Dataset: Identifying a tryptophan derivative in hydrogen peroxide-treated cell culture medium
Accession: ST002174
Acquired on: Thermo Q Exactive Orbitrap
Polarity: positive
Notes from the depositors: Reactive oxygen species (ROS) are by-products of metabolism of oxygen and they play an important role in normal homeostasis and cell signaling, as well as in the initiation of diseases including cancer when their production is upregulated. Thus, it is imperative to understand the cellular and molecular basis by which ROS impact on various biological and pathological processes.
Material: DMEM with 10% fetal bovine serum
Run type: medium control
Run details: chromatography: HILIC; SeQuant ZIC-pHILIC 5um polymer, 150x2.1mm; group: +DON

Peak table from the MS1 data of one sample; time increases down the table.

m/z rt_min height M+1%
708.3121 24.56 8.6e4 -
128.9340 24.56 8.5e4 -
792.2935 24.56 8.3e4 -
635.3204 24.56 7.9e4 -
248.9303 24.56 6.5e4 -
129.3567 24.56 6.3e4 -
157.0792 24.56 6.2e4 -
992.7286 24.56 6.2e4 -
152.9481 24.56 5.3e4 -
520.3378 24.56 4.9e4 -
208.9928 24.56 4.9e4 -
605.7907 24.60 4.0e5 -
927.2846 24.60 3.6e5 -
656.8010 24.60 3.2e5 -
844.7743 24.60 3.2e5 -
948.7646 24.60 3.1e5 26
791.7921 24.60 3.0e5 -
770.3122 24.60 3.0e5 52
104.0086 24.60 3.0e5 -
833.7827 24.60 3.0e5 -
147.9978 24.60 2.9e5 -
634.8185 24.60 2.9e5 -
603.8188 24.60 2.8e5 -
102.9746 24.60 2.6e5 -
497.8542 24.60 2.4e5 -
625.7872 24.60 2.3e5 -
729.7917 24.60 2.1e5 -
687.8006 24.60 2.0e5 -
938.2760 24.60 2.0e5 62
466.8539 24.60 1.9e5 -
781.3025 24.60 1.9e5 -
644.3384 24.60 1.9e5 -
886.7646 24.60 1.7e5 -
815.7463 24.60 1.4e5 -
549.3657 24.60 1.4e5 -
739.3116 24.60 1.4e5 -
168.8255 24.60 1.4e5 -
185.1144 24.60 1.4e5 -
824.7642 24.60 1.3e5 -
235.1125 24.60 1.2e5 -
888.7379 24.60 1.2e5 46
751.7729 24.60 1.2e5 -
949.2658 24.60 1.2e5 67
169.0647 24.60 1.2e5 -
866.7303 24.60 1.2e5 -
213.9385 24.60 1.1e5 -
613.3385 24.60 1.1e5 72
834.2847 24.60 1.1e5 -
447.3467 24.60 1.1e5 -
904.7984 24.60 9.5e4 -
700.7642 24.60 8.9e4 -
527.0998 24.60 7.8e4 -
542.3205 24.60 7.2e4 -
403.0274 24.60 7.0e4 -
381.0076 24.60 6.8e4 -
876.7756 24.60 6.7e4 -
540.3467 24.60 6.5e4 -
549.0965 24.60 6.0e4 -
465.0635 24.60 5.7e4 -
759.3210 24.63 4.1e5 71
698.7662 24.63 3.9e5 -
623.8277 24.63 3.9e5 -
990.7559 24.63 3.8e5 -
764.7375 24.63 3.7e5 -
537.8727 24.63 3.6e5 -
854.2942 24.63 3.4e5 -
550.8364 24.63 3.3e5 -
826.7375 24.63 3.2e5 -
742.7560 24.63 3.2e5 -
969.2760 24.63 3.0e5 116
519.8365 24.63 2.8e5 -
999.7730 24.63 2.8e5 -
583.8092 24.63 2.7e5 -
832.3120 24.63 2.7e5 63
866.7553 24.63 2.4e5 -
802.7828 24.63 2.2e5 -
958.2849 24.63 2.2e5 -
686.3295 24.63 2.0e5 87
959.7558 24.63 1.9e5 -
954.6832 24.63 1.8e5 -
711.7549 24.63 1.8e5 -
932.7014 24.63 1.7e5 -
740.7830 24.63 1.7e5 -
495.8816 24.63 1.7e5 -
398.8840 24.63 1.6e5 -
319.0018 24.63 1.6e5 -
709.7821 24.63 1.6e5 -
455.8631 24.63 1.5e5 -
426.8676 24.63 1.5e5 -
477.8455 24.63 1.5e5 -
413.8721 24.63 1.4e5 -
970.7467 24.63 1.3e5 -
689.7729 24.63 1.3e5 -
870.7019 24.63 1.2e5 -
762.7645 24.63 1.2e5 -
897.7553 24.63 1.2e5 -
939.7465 24.63 1.2e5 -
572.8053 24.63 1.2e5 -
941.7194 24.63 1.1e5 -
848.7192 24.63 1.0e5 -
943.6898 24.63 9.7e4 -
571.3476 24.63 9.6e4 -
357.9075 24.63 9.2e4 -
972.7207 24.63 8.4e4 -
279.2536 24.63 8.3e4 -
127.9698 24.63 7.5e4 -
507.3745 24.63 6.8e4 -
804.7317 24.63 6.3e4 -
78.0319 24.63 5.4e4 -
88.3571 24.63 4.9e4 -
88.3564 24.63 3.4e4 -
717.3295 24.67 3.7e5 21
466.8411 24.67 3.5e5 -
303.5232 24.67 3.4e5 -
728.3201 24.67 3.3e5 46
885.2940 24.67 3.2e5 144
561.8272 24.67 3.2e5 -
499.8268 24.67 2.8e5 -
664.3475 24.67 2.7e5 58
466.8858 24.67 2.6e5 -
359.2392 24.67 2.1e5 -
129.0062 24.67 2.1e5 -
771.7830 24.67 2.0e5 -
813.7739 24.67 1.9e5 -
317.9151 24.67 1.6e5 -
582.3388 24.67 1.5e5 -
678.7684 24.67 1.5e5 -
907.2749 24.67 1.4e5 -
823.2936 24.67 1.4e5 135
865.2850 24.67 1.2e5 64
793.7643 24.67 1.2e5 -
678.7834 24.67 1.2e5 -
820.8197 24.67 8.0e4 -
615.3115 24.67 7.8e4 -
773.7554 24.67 7.7e4 -
226.1964 24.67 7.0e4 -
353.4304 24.67 6.8e4 -
303.5175 24.67 6.0e4 -
845.2733 24.67 6.0e4 -
100.5307 24.67 4.6e4 -
708.8124 24.67 4.5e4 -
235.0479 24.67 4.1e4 -
298.9212 24.70 4.1e5 -
749.8005 24.70 3.6e5 -
748.3298 24.70 3.5e5 51
706.3385 24.70 3.4e5 64
928.7557 24.70 3.2e5 18
633.3479 24.70 2.9e5 -
790.3212 24.70 2.6e5 73
875.7744 24.70 2.5e5 -
190.9533 24.70 2.4e5 -
874.3032 24.70 2.0e5 91
602.3477 24.70 1.9e5 66
318.7945 24.70 1.8e5 -
105.9878 24.70 1.7e5 -
980.2664 24.70 1.6e5 -
855.7650 24.70 1.6e5 -
908.7467 24.70 1.5e5 -
624.3293 24.70 1.3e5 -
835.7558 24.70 1.3e5 -
622.8574 24.70 1.3e5 -
519.8236 24.70 1.2e5 -
644.8393 24.70 1.2e5 -
666.3210 24.70 1.2e5 -
976.6656 24.70 9.9e4 -
253.9615 24.70 9.6e4 -
628.3239 24.70 9.0e4 -
510.8501 24.70 8.9e4 -
961.7284 24.70 8.3e4 -
211.9512 24.70 8.1e4 -
461.6262 24.70 8.1e4 -
750.3021 24.70 8.1e4 -
960.2557 24.70 7.8e4 -
128.5516 24.70 7.5e4 -
212.8787 24.70 7.2e4 -
498.3557 24.70 7.1e4 -
805.7584 24.70 6.6e4 -
678.8141 24.70 6.5e4 -
538.3740 24.70 6.4e4 -
142.9664 24.70 6.2e4 -
606.2939 24.70 6.2e4 -
69.8128 24.70 4.6e4 -
78.2676 24.70 4.5e4 -
101.6471 24.70 4.3e4 -
447.0159 24.70 4.1e4 -
675.3388 24.74 3.4e5 75
425.8663 24.74 3.0e5 -
274.8278 24.74 2.8e5 -
594.8005 24.74 2.2e5 -
413.8591 24.74 2.0e5 -
509.8487 24.74 1.6e5 -
910.7195 24.74 1.5e5 -
296.8263 24.74 1.4e5 -
580.3656 24.74 1.2e5 -
251.9434 24.74 1.1e5 -
803.2845 24.74 7.7e4 -
783.7761 24.74 7.5e4 -
186.9377 24.74 6.7e4 -
380.7405 24.74 6.4e4 -
402.7339 24.74 6.3e4 -
